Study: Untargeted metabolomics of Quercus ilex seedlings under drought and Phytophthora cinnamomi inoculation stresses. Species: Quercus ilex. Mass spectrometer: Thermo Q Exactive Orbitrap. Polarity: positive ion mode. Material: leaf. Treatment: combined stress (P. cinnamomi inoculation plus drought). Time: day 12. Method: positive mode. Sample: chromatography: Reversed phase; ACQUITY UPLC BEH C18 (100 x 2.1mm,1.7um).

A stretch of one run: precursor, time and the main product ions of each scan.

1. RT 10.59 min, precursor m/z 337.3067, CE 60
60.081 [100]
119.149 [79]
135.945 [87]
208.982 [84]
269.247 [86]

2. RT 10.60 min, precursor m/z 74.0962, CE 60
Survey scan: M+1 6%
56.058 [1]
74.096 [100]

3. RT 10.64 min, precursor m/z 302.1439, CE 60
55.060 [10]
56.965 [18]
84.960 [100]
90.976 [17]
102.091 [13]
113.042 [16]
116.965 [12]
230.915 [15]
302.142 [80]

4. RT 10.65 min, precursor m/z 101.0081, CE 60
59.049 [100]
69.070 [21]

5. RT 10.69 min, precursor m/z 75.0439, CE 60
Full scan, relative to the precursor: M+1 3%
75.044 [100]
75.100 [18]

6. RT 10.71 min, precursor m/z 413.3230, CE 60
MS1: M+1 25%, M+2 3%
103.330 [2]
217.105 [1]
413.323 [100]

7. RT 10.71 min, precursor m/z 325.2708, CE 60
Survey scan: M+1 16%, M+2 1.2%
56.965 [7]
74.099 [2]
84.960 [4]
140.938 [3]
293.178 [3]
311.189 [4]
325.271 [100]

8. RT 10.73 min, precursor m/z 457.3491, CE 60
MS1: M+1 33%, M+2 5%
78.109 [1]
88.016 [1]
91.054 [1]
92.897 [1]
95.085 [1]
96.995 [1]
105.070 [1]
115.978 [1]
121.102 [1]
267.254 [1]
355.137 [1]
358.298 [1]
403.754 [1]
457.350 [100]

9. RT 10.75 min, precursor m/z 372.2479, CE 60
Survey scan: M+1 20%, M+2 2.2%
90.977 [100]
304.261 [10]

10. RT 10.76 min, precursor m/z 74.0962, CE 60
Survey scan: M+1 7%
56.058 [1]
74.096 [100]

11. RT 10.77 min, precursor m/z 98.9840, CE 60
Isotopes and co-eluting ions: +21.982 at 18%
62.963 [1]
80.973 [2]
98.984 [100]

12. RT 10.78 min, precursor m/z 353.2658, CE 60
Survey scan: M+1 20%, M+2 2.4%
51.828 [7]
62.841 [9]
85.361 [8]
90.307 [8]
91.448 [27]
98.518 [9]
151.588 [9]
234.378 [11]
266.893 [13]
288.858 [12]
351.460 [12]
353.265 [100]

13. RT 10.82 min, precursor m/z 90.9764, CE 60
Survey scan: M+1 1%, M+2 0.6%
59.049 [100]
62.982 [96]
65.038 [46]
78.994 [28]
90.976 [27]

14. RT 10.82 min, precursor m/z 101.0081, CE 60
59.049 [100]
69.070 [20]

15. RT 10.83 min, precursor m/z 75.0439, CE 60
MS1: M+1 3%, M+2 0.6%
75.044 [100]
75.069 [1]
75.100 [18]

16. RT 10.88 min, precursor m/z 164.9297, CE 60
56.942 [31]
68.982 [49]
72.937 [12]
86.993 [100]
90.948 [11]
101.008 [13]
104.963 [24]
105.003 [78]
118.943 [7]
119.019 [79]
122.974 [7]
123.014 [8]
133.035 [7]
137.029 [23]

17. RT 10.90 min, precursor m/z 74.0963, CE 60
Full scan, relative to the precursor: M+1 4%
56.058 [1]
74.096 [100]

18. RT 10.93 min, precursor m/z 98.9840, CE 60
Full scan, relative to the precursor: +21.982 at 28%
62.963 [1]
80.973 [2]
98.984 [100]

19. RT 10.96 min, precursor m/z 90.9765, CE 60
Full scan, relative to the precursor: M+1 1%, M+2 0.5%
58.975 [32]
59.049 [100]
62.982 [93]

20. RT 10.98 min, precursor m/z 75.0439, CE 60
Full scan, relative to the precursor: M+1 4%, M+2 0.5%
74.988 [1]
75.044 [100]
75.100 [21]

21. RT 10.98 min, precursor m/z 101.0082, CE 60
59.049 [100]
69.070 [21]

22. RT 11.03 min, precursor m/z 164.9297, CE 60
56.942 [30]
68.982 [50]
72.937 [11]
86.993 [100]
90.948 [9]
101.008 [15]
104.963 [22]
105.003 [72]
118.942 [7]
119.019 [88]
122.974 [6]
123.014 [7]
133.035 [6]
137.029 [21]

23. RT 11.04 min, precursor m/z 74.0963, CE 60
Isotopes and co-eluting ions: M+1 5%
56.058 [1]
74.096 [100]

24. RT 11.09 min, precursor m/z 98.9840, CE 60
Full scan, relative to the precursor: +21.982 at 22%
62.963 [1]
80.974 [2]
98.984 [100]

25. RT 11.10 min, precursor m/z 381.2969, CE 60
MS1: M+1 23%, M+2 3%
88.963 [19]
90.977 [17]
360.843 [19]
381.298 [100]

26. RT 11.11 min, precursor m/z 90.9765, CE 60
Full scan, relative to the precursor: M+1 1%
58.961 [43]
59.049 [75]
62.982 [100]

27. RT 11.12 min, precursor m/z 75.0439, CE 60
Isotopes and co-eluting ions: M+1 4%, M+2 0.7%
74.988 [1]
75.044 [100]
75.100 [24]

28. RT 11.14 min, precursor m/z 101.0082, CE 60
59.049 [100]
69.070 [20]

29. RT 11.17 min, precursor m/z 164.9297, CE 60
56.942 [24]
62.982 [6]
68.982 [49]
72.937 [10]
86.993 [100]
90.948 [8]
101.008 [16]
104.963 [19]
105.003 [71]
119.019 [87]
123.014 [7]
133.034 [7]
137.029 [21]
164.930 [6]

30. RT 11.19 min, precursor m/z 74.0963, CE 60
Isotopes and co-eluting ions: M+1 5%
56.058 [1]
74.096 [100]

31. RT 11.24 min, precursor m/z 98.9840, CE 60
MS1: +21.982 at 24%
62.963 [1]
80.973 [2]
98.984 [100]

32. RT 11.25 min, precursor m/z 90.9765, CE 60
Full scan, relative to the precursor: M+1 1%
59.049 [52]
62.982 [100]
65.038 [39]

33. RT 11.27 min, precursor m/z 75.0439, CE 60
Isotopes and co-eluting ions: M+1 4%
74.988 [1]
75.044 [100]
75.100 [24]

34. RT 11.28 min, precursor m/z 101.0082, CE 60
59.049 [100]
69.070 [21]

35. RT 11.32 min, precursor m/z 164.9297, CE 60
56.942 [21]
62.982 [6]
68.982 [52]
72.937 [8]
86.993 [100]
90.948 [6]
91.024 [6]
101.008 [16]
104.963 [16]
105.003 [69]
119.019 [87]
123.014 [7]
133.034 [7]
137.029 [22]

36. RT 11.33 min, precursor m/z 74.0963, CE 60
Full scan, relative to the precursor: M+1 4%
56.058 [1]
74.096 [100]

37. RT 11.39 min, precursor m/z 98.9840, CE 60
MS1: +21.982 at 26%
62.963 [1]
80.974 [2]
98.984 [100]

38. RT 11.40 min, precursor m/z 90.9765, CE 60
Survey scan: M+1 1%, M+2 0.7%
59.049 [77]
62.982 [100]
65.039 [63]
90.977 [56]

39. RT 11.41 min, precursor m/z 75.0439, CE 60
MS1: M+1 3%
75.044 [100]
75.069 [1]
75.100 [26]

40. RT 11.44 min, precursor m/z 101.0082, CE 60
59.049 [100]
69.070 [21]

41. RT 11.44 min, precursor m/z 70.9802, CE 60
56.965 [100]
70.980 [52]

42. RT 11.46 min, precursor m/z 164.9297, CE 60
56.942 [17]
62.982 [6]
68.982 [54]
72.937 [6]
86.993 [100]
91.024 [6]
101.008 [16]
104.963 [15]
105.003 [62]
119.019 [85]
123.014 [6]
133.034 [6]
137.029 [19]
164.930 [6]

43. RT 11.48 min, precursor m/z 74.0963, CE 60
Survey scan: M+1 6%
74.060 [1]
74.068 [1]
74.096 [100]

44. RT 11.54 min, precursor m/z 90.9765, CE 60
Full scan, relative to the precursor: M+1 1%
59.049 [100]
62.982 [100]

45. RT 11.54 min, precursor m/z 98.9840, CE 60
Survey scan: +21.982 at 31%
62.963 [1]
80.973 [2]
98.984 [100]

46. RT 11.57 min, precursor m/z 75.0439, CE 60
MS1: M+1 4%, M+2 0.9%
74.988 [1]
75.044 [100]
75.100 [27]

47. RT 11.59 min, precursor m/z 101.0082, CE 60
59.049 [100]
69.070 [22]

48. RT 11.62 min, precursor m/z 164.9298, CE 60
56.942 [17]
62.982 [6]
68.982 [56]
72.937 [6]
86.993 [100]
91.024 [6]
101.008 [17]
104.963 [13]
105.003 [61]
119.019 [88]
123.014 [6]
133.034 [6]
137.029 [19]
164.930 [5]

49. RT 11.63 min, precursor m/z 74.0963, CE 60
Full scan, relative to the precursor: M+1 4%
74.060 [2]
74.068 [2]
74.096 [100]

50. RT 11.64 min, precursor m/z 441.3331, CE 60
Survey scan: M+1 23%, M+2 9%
53.370 [27]
90.977 [100]
115.236 [32]
120.617 [35]
352.044 [39]

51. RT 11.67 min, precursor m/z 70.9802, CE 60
56.965 [100]
60.766 [11]
63.055 [10]
67.194 [11]
70.980 [62]

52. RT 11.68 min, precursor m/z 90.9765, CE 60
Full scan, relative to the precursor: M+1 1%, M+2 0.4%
58.080 [36]
59.049 [46]
62.982 [100]
74.066 [34]
80.985 [44]

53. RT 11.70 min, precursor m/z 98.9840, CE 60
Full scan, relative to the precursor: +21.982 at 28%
62.963 [1]
80.973 [2]
98.984 [100]

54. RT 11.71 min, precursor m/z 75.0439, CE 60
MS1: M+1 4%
74.988 [1]
75.044 [100]
75.100 [32]

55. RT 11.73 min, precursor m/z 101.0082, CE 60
59.049 [100]
69.070 [22]
86.993 [2]

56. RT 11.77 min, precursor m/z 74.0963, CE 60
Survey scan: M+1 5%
74.060 [2]
74.068 [1]
74.096 [100]

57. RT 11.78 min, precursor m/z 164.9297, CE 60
56.942 [15]
62.982 [5]
68.982 [58]
72.937 [5]
86.993 [100]
91.024 [5]
101.008 [18]
104.963 [11]
105.003 [59]
119.019 [87]
123.014 [5]
133.034 [6]
137.029 [18]
164.930 [6]

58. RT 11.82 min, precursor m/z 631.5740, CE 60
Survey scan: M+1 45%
90.976 [2]
157.891 [2]
158.016 [1]
631.574 [100]

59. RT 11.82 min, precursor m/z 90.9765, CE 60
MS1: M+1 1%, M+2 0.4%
50.957 [65]
60.019 [75]
62.982 [100]
87.118 [71]

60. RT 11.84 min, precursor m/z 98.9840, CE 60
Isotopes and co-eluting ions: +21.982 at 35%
62.963 [1]
80.973 [2]
98.984 [100]

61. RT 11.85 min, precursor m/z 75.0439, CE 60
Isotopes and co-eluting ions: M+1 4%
74.988 [1]
75.044 [100]
75.100 [28]

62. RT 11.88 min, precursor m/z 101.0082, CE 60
59.049 [100]
69.070 [20]
86.993 [1]

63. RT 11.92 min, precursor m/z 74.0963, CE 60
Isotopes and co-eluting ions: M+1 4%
74.060 [1]
74.068 [1]
74.096 [100]

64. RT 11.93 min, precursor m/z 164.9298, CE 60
56.942 [12]
62.982 [6]
68.982 [60]
72.937 [4]
86.993 [100]
91.024 [5]
101.008 [20]
104.963 [9]
105.003 [56]
119.019 [85]
123.014 [5]
133.034 [6]
137.029 [18]
164.930 [5]

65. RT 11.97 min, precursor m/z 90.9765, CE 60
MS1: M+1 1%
58.106 [24]
58.886 [24]
59.616 [24]
62.982 [100]

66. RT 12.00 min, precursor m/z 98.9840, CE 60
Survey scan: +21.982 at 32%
62.963 [1]
80.974 [2]
98.984 [100]

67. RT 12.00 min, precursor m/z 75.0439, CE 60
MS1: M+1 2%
74.988 [1]
75.044 [100]
75.100 [34]

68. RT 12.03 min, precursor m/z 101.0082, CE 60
59.049 [100]
69.070 [20]

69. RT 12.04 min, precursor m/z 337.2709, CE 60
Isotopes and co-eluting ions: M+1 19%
60.081 [100]
84.960 [18]
166.128 [9]
201.109 [12]
337.271 [88]

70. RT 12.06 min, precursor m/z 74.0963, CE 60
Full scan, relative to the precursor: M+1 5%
74.060 [1]
74.068 [1]
74.096 [100]

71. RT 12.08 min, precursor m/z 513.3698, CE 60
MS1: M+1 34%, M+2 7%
53.200 [35]
68.164 [45]
68.392 [39]
75.111 [41]
78.236 [50]
84.108 [44]
90.977 [100]
103.479 [47]
139.758 [52]
172.255 [53]
178.438 [53]
215.734 [58]
226.734 [55]
460.633 [72]

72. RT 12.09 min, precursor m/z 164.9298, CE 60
56.942 [11]
62.982 [6]
68.982 [63]
72.937 [4]
86.993 [100]
91.024 [5]
101.008 [20]
104.963 [9]
105.003 [54]
119.019 [86]
123.014 [4]
133.034 [6]
137.029 [16]
164.930 [6]

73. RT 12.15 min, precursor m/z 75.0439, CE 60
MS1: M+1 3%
74.988 [1]
75.044 [100]
75.100 [34]

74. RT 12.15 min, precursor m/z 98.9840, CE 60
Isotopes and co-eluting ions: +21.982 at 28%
62.963 [1]
80.973 [2]
98.984 [100]

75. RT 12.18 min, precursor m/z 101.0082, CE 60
59.049 [100]
68.982 [1]
69.070 [21]
86.993 [2]

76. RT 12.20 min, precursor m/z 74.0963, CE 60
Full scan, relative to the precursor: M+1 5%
74.060 [1]
74.068 [1]
74.096 [100]

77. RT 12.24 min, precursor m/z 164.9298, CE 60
56.942 [11]
62.982 [5]
68.982 [63]
73.013 [3]
86.993 [100]
91.024 [5]
101.008 [20]
104.963 [7]
105.003 [50]
119.019 [86]
123.014 [4]
133.034 [6]
137.029 [16]
164.930 [5]

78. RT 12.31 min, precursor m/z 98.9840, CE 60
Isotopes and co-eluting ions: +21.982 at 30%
62.963 [1]
80.973 [2]
98.984 [100]

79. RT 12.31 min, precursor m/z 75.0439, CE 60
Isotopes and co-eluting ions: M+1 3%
74.988 [1]
75.044 [100]
75.100 [35]

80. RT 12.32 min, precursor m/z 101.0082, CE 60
59.049 [100]
69.070 [22]
86.993 [2]

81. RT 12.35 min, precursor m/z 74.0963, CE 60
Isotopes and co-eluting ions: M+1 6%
74.060 [2]
74.068 [1]
74.096 [100]

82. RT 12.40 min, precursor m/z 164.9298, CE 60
56.942 [9]
62.982 [5]
68.982 [64]
73.013 [3]
86.993 [100]
91.024 [5]
101.008 [20]
104.963 [6]
105.003 [49]
119.019 [80]
123.014 [3]
133.034 [6]
137.029 [15]
164.930 [5]

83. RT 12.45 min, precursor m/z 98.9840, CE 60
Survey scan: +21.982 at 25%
62.963 [1]
80.973 [3]
98.984 [100]

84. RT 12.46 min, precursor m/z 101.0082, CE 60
59.049 [100]
69.070 [22]
86.992 [1]

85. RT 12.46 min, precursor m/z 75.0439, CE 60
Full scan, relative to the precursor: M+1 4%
74.988 [1]
75.044 [100]
75.100 [35]

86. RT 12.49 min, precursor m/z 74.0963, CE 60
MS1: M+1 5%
74.060 [1]
74.068 [1]
74.096 [100]

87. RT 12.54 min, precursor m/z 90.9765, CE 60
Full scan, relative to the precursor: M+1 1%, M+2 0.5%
54.520 [55]
54.797 [52]
55.805 [60]
62.982 [100]
64.942 [59]
66.621 [52]
67.180 [50]
76.463 [66]
80.356 [66]

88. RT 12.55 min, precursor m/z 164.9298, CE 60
56.942 [10]
62.982 [6]
68.982 [62]
73.013 [3]
86.993 [100]
91.024 [5]
101.008 [19]
104.963 [7]
105.003 [53]
119.019 [84]
123.014 [4]
133.034 [6]
137.029 [17]
164.930 [5]

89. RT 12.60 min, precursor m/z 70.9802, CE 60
53.013 [13]
54.345 [12]
56.965 [100]
61.191 [13]
70.981 [64]

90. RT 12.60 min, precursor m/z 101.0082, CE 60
59.049 [100]
69.070 [22]
86.993 [1]

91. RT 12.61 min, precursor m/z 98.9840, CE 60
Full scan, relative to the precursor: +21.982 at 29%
62.963 [1]
80.974 [2]
98.984 [100]
